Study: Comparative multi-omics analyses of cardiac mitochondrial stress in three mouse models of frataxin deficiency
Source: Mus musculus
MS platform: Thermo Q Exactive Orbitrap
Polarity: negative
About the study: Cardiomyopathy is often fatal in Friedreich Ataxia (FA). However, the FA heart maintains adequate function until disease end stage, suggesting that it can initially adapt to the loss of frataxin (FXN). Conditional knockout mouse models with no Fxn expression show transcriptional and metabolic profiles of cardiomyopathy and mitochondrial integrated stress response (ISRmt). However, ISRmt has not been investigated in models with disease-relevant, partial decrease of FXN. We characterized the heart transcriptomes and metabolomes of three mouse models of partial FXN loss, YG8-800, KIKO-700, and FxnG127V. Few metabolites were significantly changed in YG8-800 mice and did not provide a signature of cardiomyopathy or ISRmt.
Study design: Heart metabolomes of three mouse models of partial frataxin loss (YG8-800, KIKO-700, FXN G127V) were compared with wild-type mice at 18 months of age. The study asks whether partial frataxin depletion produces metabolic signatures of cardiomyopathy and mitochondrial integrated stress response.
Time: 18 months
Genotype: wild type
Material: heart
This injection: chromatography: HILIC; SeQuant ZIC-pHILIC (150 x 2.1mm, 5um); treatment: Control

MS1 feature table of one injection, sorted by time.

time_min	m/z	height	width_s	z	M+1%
13.73	390.955	8.9e4	14	-	-
13.73	310.988	7.8e4	21	-	-
13.73	166.018	7.3e4	18	-	-
13.73	306.940	6.0e4	13	-	-
13.73	238.003	5.5e4	18	-	-
13.73	404.014	3.7e4	19	-	-
13.73	326.973	3.4e4	13	-	-
13.73	207.004	3.4e4	21	-	-
13.73	89.007	2.6e4	285	-	-
13.73	164.994	2.5e4	44	-	-
13.75	135.026	6.2e4	18	-	-
13.75	388.966	5.8e4	18	-	-
13.75	134.988	3.5e4	17	-	-
13.75	135.037	3.3e4	24	-	-
13.77	152.986	2.8e5	15	-	-
13.77	288.084	4.0e4	18	-	-
13.77	243.062	2.1e4	9	-	-
13.79	261.073	6.1e4	12	-	-
13.81	272.000	3.0e4	13	-	-
13.81	392.077	2.7e4	12	-	-
13.81	154.026	2.5e4	69	-	-
13.81	144.038	2.4e4	53	-	-
13.81	168.067	2.1e4	26	-	-
13.83	412.882	2.4e4	34	-	-
13.85	338.066	1.7e5	21	1	15
13.85	282.029	9.5e4	12	-	-
13.85	127.004	6.4e4	14	-	-
13.85	484.028	6.0e4	12	-	-
13.85	189.124	4.3e4	16	-	-
13.85	219.051	3.4e4	16	-	-
13.85	569.552	3.3e4	9	-	-
13.88	402.011	2.7e5	14	1	9
13.88	306.067	1.7e5	12	2	25
13.88	731.104	1.2e5	13	1	23
13.88	247.057	9.0e4	12	-	-
13.88	753.085	4.7e4	13	-	-
13.88	829.080	3.1e4	13	-	-
13.88	149.061	2.6e4	272	-	-
13.90	633.127	2.7e5	13	1	25
13.90	655.109	5.9e4	13	-	-
13.90	304.079	2.7e4	8	-	-
13.90	126.003	1.9e4	10	-	-
13.92	146.046	2.6e5	12	1	7
13.92	709.122	1.9e5	13	1	22
13.92	152.002	1.4e5	13	-	-
13.92	229.047	3.2e4	9	-	-
13.92	851.062	2.2e4	13	-	-
13.94	190.036	1.6e5	10	-	-
13.94	119.039	3.5e4	91	-	-
13.94	144.992	2.0e4	37	-	-
13.94	151.061	2.0e4	45	-	-
13.96	254.991	1.3e5	12	-	-
13.96	163.015	2.4e4	286	-	-
13.96	148.015	2.0e4	93	-	-
13.98	362.997	5.1e4	12	-	-
13.98	206.031	4.4e4	21	-	-
13.98	381.985	3.6e4	9	-	-
14.01	394.924	2.8e4	9	-	-
14.01	91.029	1.9e4	271	-	-
14.03	393.008	2.5e5	23	1	12
14.03	282.963	2.2e5	14	-	-
14.03	340.940	1.4e5	20	1	12
14.03	232.952	9.2e4	17	-	-
14.03	340.968	8.6e4	9	-	-
14.03	377.013	6.7e4	14	-	-
14.03	304.945	5.8e4	12	-	-
14.03	342.929	5.0e4	17	-	-
14.03	310.930	3.3e4	20	-	-
14.03	402.921	2.4e4	11	-	-
14.05	118.999	2.3e5	15	-	-
14.05	216.928	1.8e5	57	-	-
14.05	324.919	9.4e4	15	-	-
14.05	206.968	9.1e4	15	-	-
14.05	284.911	8.9e4	16	-	-
14.05	366.937	8.5e4	20	-	-
14.05	395.023	3.8e4	13	-	-
14.05	365.940	2.3e4	19	-	-
14.07	288.959	1.3e5	24	-	-
14.07	403.556	4.9e4	11	2	48
14.07	336.887	4.6e4	52	-	-
14.07	306.908	3.9e4	15	-	-
14.07	326.926	2.9e4	13	-	-
14.07	418.918	2.8e4	18	-	-
14.07	652.046	2.3e4	12	-	-
14.07	402.896	2.1e4	12	-	-
14.09	149.009	7.2e4	15	-	-
14.09	127.004	6.2e4	5	-	-
14.09	325.071	4.7e4	12	-	-
14.09	118.918	4.1e4	38	-	-
14.09	325.520	4.0e4	13	-	-
14.09	276.895	2.5e4	26	-	-
14.09	203.056	2.4e4	24	-	-
14.12	235.046	4.3e4	17	-	-
14.12	287.963	3.4e4	20	-	-
14.14	236.023	1.6e5	11	-	-
14.14	240.018	8.7e4	11	-	-
14.14	246.062	5.0e4	13	-	-
14.14	444.914	2.8e4	16	-	-
14.14	197.895	2.8e4	24	-	-
14.14	232.979	2.0e4	32	-	-
14.16	165.040	2.5e5	26	1	8
14.16	313.004	2.2e5	24	1	8
14.16	274.872	1.0e5	29	-	-
14.16	312.008	6.2e4	20	-	-
14.16	161.009	4.1e4	24	-	-
14.16	352.850	2.7e4	24	-	-
14.16	389.985	2.1e4	16	-	-
14.18	588.075	1.1e5	13	1	25
14.18	390.981	8.1e4	22	-	-
14.18	127.004	5.8e4	11	-	-
14.18	275.089	5.4e4	11	-	-
14.18	192.911	3.3e4	48	-	-
14.18	254.034	3.3e4	11	-	-
14.18	444.033	2.4e4	44	-	-
14.18	314.965	2.1e4	19	-	-
14.20	303.083	6.4e4	12	-	-
14.20	119.030	3.2e4	78	-	-
14.20	348.912	2.8e4	15	-	-
14.23	314.880	8.9e4	19	-	-
14.23	131.083	8.4e4	19	-	-
14.23	234.914	7.9e4	21	-	-
14.23	330.902	5.4e4	19	-	-
14.23	807.010	3.5e4	13	-	-
14.23	73.899	2.8e4	5	-	-
14.23	410.880	2.7e4	33	-	-
14.23	175.947	2.1e4	26	-	-
14.25	252.924	1.6e5	22	-	-
14.25	298.932	6.5e4	33	-	-
14.25	312.891	5.5e4	19	-	-
14.25	333.030	5.3e4	17	-	-
14.25	709.033	5.1e4	15	-	-
14.25	198.918	4.5e4	37	-	-
14.25	763.046	3.7e4	13	-	-
14.25	294.029	2.4e4	9	-	-
14.25	181.000	2.1e4	30	-	-
14.27	687.051	2.1e5	15	1	21
14.27	136.007	1.4e5	11	1	12
14.27	154.018	5.8e4	11	-	-
14.27	785.028	4.7e4	13	-	-
14.27	283.029	2.1e4	20	-	-
14.29	217.980	1.7e5	11	-	-
14.29	168.005	4.3e4	37	-	-
14.29	221.984	3.8e4	25	-	-
14.29	174.004	3.0e4	17	-	-
14.29	126.003	2.6e4	7	-	-
14.29	117.929	2.3e4	53	-	-
14.31	204.015	6.9e4	16	-	-
14.31	139.007	3.5e4	26	-	-
14.31	239.962	3.0e4	9	-	-
14.34	387.045	1.8e5	12	1	14
14.34	261.073	1.2e5	11	-	-
14.34	195.906	9.9e4	49	-	-
14.34	353.004	3.4e4	12	-	-
14.34	150.001	3.2e4	22	-	-
14.36	159.114	1.5e5	16	-	-
14.36	475.061	7.3e4	11	-	-
14.36	447.012	4.7e4	12	-	-
14.36	282.957	3.3e4	12	-	-
14.36	579.143	2.8e4	5	-	-
14.38	395.088	9.0e4	15	-	-
14.38	325.071	6.4e4	11	-	-
14.38	311.049	4.8e4	9	-	-
14.38	388.993	3.2e4	11	-	-
14.38	273.883	2.9e4	45	-	-
14.38	318.512	2.2e4	8	-	-
14.38	429.001	2.2e4	8	-	-
14.40	272.883	1.2e5	48	-	-
14.40	262.953	8.8e4	12	-	-
14.40	168.981	5.9e4	12	-	-
14.40	177.033	2.9e4	66	-	-
14.40	409.027	2.7e4	7	-	-
14.40	352.105	2.2e4	36	-	-
14.43	186.965	7.1e4	13	-	-
14.43	228.921	5.9e4	15	-	-
14.43	132.995	4.5e4	11	-	-
14.43	208.947	2.5e4	9	-	-
14.43	270.939	2.4e4	11	-	-
14.45	247.057	2.8e5	12	1	7
14.45	210.972	1.2e5	13	-	-
14.45	229.046	6.3e4	11	-	-
14.45	200.965	2.8e4	7	-	-
14.45	287.953	2.8e4	12	-	-
14.45	366.927	2.7e4	9	-	-
14.45	595.064	2.0e4	11	-	-
14.47	322.930	1.8e5	13	-	-
14.47	288.950	1.5e5	12	-	-
14.47	546.075	5.7e4	17	-	-
14.47	400.907	3.3e4	12	-	-
14.47	209.976	2.7e4	11	-	-
14.47	142.996	2.0e4	48	-	-
14.49	256.971	4.6e4	11	-	-
14.49	156.936	4.3e4	13	-	-
14.49	138.980	3.2e4	19	-	-
14.49	246.949	2.1e4	13	-	-
14.49	208.936	2.0e4	28	-	-
14.51	127.004	6.7e4	16	-	-
14.51	352.968	4.8e4	11	-	-
14.51	377.013	4.5e4	12	-	-
14.51	345.024	3.3e4	5	-	-
14.51	245.951	2.8e4	11	-	-
14.51	246.942	2.7e4	5	-	-
14.51	374.997	2.3e4	8	-	-
14.51	336.878	2.3e4	13	-	-
14.51	376.913	2.1e4	7	-	-
14.54	266.900	2.1e5	12	-	-
14.54	359.002	9.2e4	13	-	-
14.54	148.964	6.9e4	13	-	-
14.54	394.924	6.9e4	9	-	-
14.54	744.084	4.7e4	13	-	-
14.54	206.003	3.1e4	23	-	-
14.54	188.957	2.7e4	11	-	-
14.54	344.878	1.9e4	5	-	-
14.56	371.538	1.2e5	15	2	28
14.56	372.981	8.9e4	11	-	-
14.56	324.909	8.1e4	9	-	-
14.56	304.947	4.8e4	11	-	-
14.56	238.901	4.4e4	17	-	-
14.56	183.011	3.9e4	13	-	-
14.56	267.900	2.6e4	9	-	-
14.58	124.040	2.6e5	270	-	-
14.58	388.009	1.2e5	16	-	-
14.58	463.997	1.1e5	16	-	-
14.58	272.914	9.4e4	12	-	-
14.58	485.974	5.2e4	9	-	-
14.58	304.982	4.8e4	9	-	-
14.58	342.920	4.0e4	8	-	-
14.58	118.942	3.6e4	12	-	-
14.58	187.025	3.4e4	15	-	-
14.58	404.044	2.7e4	12	-	-
14.58	314.896	2.5e4	15	-	-
14.58	183.507	2.2e4	7	-	-
14.58	164.994	2.2e4	34	-	-
14.58	160.025	2.2e4	33	-	-
14.58	332.881	2.0e4	7	-	-
14.60	216.909	2.6e5	9	-	-
14.60	98.956	2.3e5	11	-	-
14.60	282.953	1.9e5	11	-	-
14.60	216.919	1.2e5	15	-	-
14.60	302.966	1.1e5	9	-	-
14.60	196.885	9.8e4	11	-	-
14.60	288.987	9.1e4	9	-	-
14.60	196.932	7.6e4	8	-	-
14.60	195.927	6.7e4	7	-	-
14.60	175.937	5.9e4	12	-	-
14.60	178.963	5.9e4	13	-	-
14.60	539.983	3.5e4	9	-	-
14.60	218.944	3.3e4	11	-	-
14.60	238.892	2.7e4	7	-	-
14.60	176.917	2.5e4	5	-	-
14.60	320.977	2.4e4	5	-	-
14.60	218.905	2.1e4	7	-	-
14.62	252.915	2.8e5	12	-	-
14.62	254.904	9.2e4	12	-	-
14.62	103.004	7.4e4	36	-	-
14.62	252.942	6.5e4	11	-	-
14.62	200.945	6.4e4	13	-	-
14.62	97.959	3.8e4	11	-	-
14.62	308.048	3.4e4	11	-	-
14.62	306.998	2.6e4	9	-	-
14.62	336.869	2.3e4	7	-	-
14.62	131.045	2.1e4	17	-	-
14.65	232.010	9.1e4	19	-	-
14.65	271.925	6.7e4	12	-	-
14.65	272.922	6.0e4	15	-	-
14.65	116.983	5.8e4	58	-	-
14.65	122.976	3.5e4	21	-	-
14.65	253.914	3.3e4	9	-	-
14.65	138.031	3.3e4	104	-	-
14.67	348.903	1.5e5	15	1	18
14.67	330.892	5.3e4	12	-	-
14.67	344.029	4.8e4	8	-	-
14.67	298.024	4.5e4	13	-	-
14.67	112.955	2.6e4	50	-	-
14.67	291.990	2.2e4	5	-	-
14.69	354.061	4.4e4	28	-	-
14.69	167.504	3.1e4	13	-	-
14.69	196.903	3.0e4	12	-	-
14.69	561.976	2.9e4	13	-	-
14.71	246.062	9.1e4	9	-	-
14.71	604.070	7.3e4	13	-	-
14.71	357.998	4.8e4	13	-	-
14.71	406.902	4.3e4	16	-	-
14.71	275.017	3.9e4	19	-	-
14.71	190.967	2.7e4	69	-	-
14.71	485.982	2.1e4	12	-	-
14.71	182.013	2.1e4	11	-	-
14.71	228.051	2.0e4	5	-	-
14.73	138.971	2.1e5	13	-	-
14.73	200.986	7.3e4	12	-	-
14.73	177.032	3.3e4	32	-	-
14.73	208.934	2.4e4	8	-	-
14.73	314.880	2.0e4	5	-	-
14.76	252.924	1.2e5	9	-	-
14.76	388.065	5.5e4	13	-	-
14.76	234.914	5.2e4	9	-	-
14.76	330.902	3.4e4	8	-	-
14.76	116.972	2.9e4	16	-	-
14.76	312.892	2.9e4	19	-	-
14.76	230.997	2.6e4	9	-	-
14.76	246.981	2.4e4	11	-	-
14.76	390.525	2.4e4	11	-	-
14.76	154.928	2.2e4	15	-	-
14.76	307.080	1.9e4	17	-	-
14.78	181.010	4.5e4	16	-	-
14.78	232.979	2.6e4	11	-	-
14.78	352.105	2.6e4	17	-	-
14.78	305.023	2.1e4	13	-	-
14.80	176.936	5.3e4	17	-	-
14.80	325.071	5.0e4	13	-	-
14.80	408.891	3.2e4	21	-	-
14.80	150.001	3.2e4	43	-	-
14.80	364.961	2.3e4	7	-	-
14.80	386.191	2.1e4	9	-	-
14.82	304.188	2.3e5	16	1	15
14.82	230.151	8.4e4	13	-	-
14.82	282.958	4.7e4	13	-	-
14.82	342.143	3.3e4	9	-	-
14.87	482.961	1.3e5	21	-	-
14.87	687.107	4.5e4	13	-	-
14.87	338.004	3.2e4	33	-	-
14.87	146.013	2.3e4	52	-	-
14.87	217.035	2.0e4	65	-	-
14.89	152.035	7.7e4	451	-	-
14.89	343.050	6.6e4	13	-	-
14.89	200.961	2.1e4	194	-	-
14.91	122.025	1.9e5	7	-	-
14.91	254.982	2.8e4	14	-	-
14.93	191.006	1.1e5	20	-	-
14.93	295.996	6.5e4	18	-	-
14.93	332.961	6.3e4	24	-	-
14.93	219.175	4.7e4	47	-	-
14.93	296.990	3.3e4	20	-	-
14.93	208.054	2.4e4	276	-	-
14.93	166.018	2.3e4	30	-	-
14.93	177.034	2.2e4	8	-	-
14.93	114.029	2.1e4	7	-	-
14.95	85.029	1.7e5	5	-	-
14.95	310.979	1.5e5	21	-	-
14.95	184.955	6.9e4	13	-	-
14.95	700.967	5.5e4	10	-	-
14.95	678.985	4.9e4	12	-	-
14.95	574.981	4.7e4	13	-	-
14.95	406.992	4.7e4	9	-	-
14.95	101.061	4.3e4	286	-	-
14.95	408.955	3.2e4	14	-	-
14.95	192.014	3.0e4	18	-	-
14.95	425.003	2.6e4	8	-	-
14.95	398.955	2.4e4	32	-	-
14.95	199.001	2.4e4	9	-	-
14.95	330.953	2.3e4	10	-	-
14.95	168.067	2.3e4	231	-	-
14.95	296.982	2.2e4	12	-	-
14.95	374.968	2.2e4	12	-	-
14.97	360.971	2.5e5	31	-	-
14.97	552.998	1.5e5	10	1	11
14.97	371.974	1.0e5	24	-	-
14.97	458.948	7.6e4	30	-	-
14.97	290.945	7.0e4	13	-	-
14.97	450.948	6.9e4	18	-	-
14.97	310.966	6.4e4	17	-	-
14.97	391.032	6.0e4	8	-	-
14.97	402.995	3.7e4	22	-	-
14.97	177.019	3.0e4	218	-	-
14.97	446.962	2.6e4	9	-	-
14.97	169.051	2.5e4	222	-	-
14.97	407.005	2.5e4	8	-	-
14.97	130.998	2.4e4	12	-	-
14.97	524.988	2.3e4	12	-	-
14.97	182.010	2.3e4	193	-	-
14.97	531.016	2.1e4	9	-	-
14.97	377.012	2.1e4	7	-	-
14.97	288.987	2.0e4	10	-	-
15.00	115.040	2.7e5	106	1	9
15.00	273.010	2.3e5	14	1	15
15.00	213.002	2.2e5	16	-	-
15.00	405.028	2.0e5	10	1	15
15.00	217.016	8.0e4	16	-	-
15.00	273.022	7.3e4	18	-	-
15.00	179.044	6.6e4	388	-	-
15.00	312.955	4.2e4	17	-	-
15.00	177.048	3.7e4	281	-	-
15.00	163.040	3.6e4	286	-	-
15.00	347.002	2.9e4	13	-	-
15.00	114.003	2.1e4	26	-	-
15.02	190.949	1.5e5	14	-	-
15.02	78.959	6.8e4	14	-	-
15.02	168.999	5.9e4	14	-	-
15.02	373.971	5.4e4	22	-	-
15.02	427.010	4.7e4	12	-	-
15.02	102.028	3.7e4	285	-	-
15.02	296.997	3.0e4	18	-	-
15.02	144.045	2.7e4	76	-	-
15.02	436.966	2.2e4	24	-	-
15.02	430.937	2.1e4	18	-	-
15.04	293.997	2.1e5	20	-	-
15.04	114.936	9.2e4	29	-	-
15.04	143.108	7.3e4	453	-	-
15.04	232.988	4.6e4	17	-	-
15.04	191.048	3.1e4	16	-	-
15.04	334.937	2.0e4	9	-	-
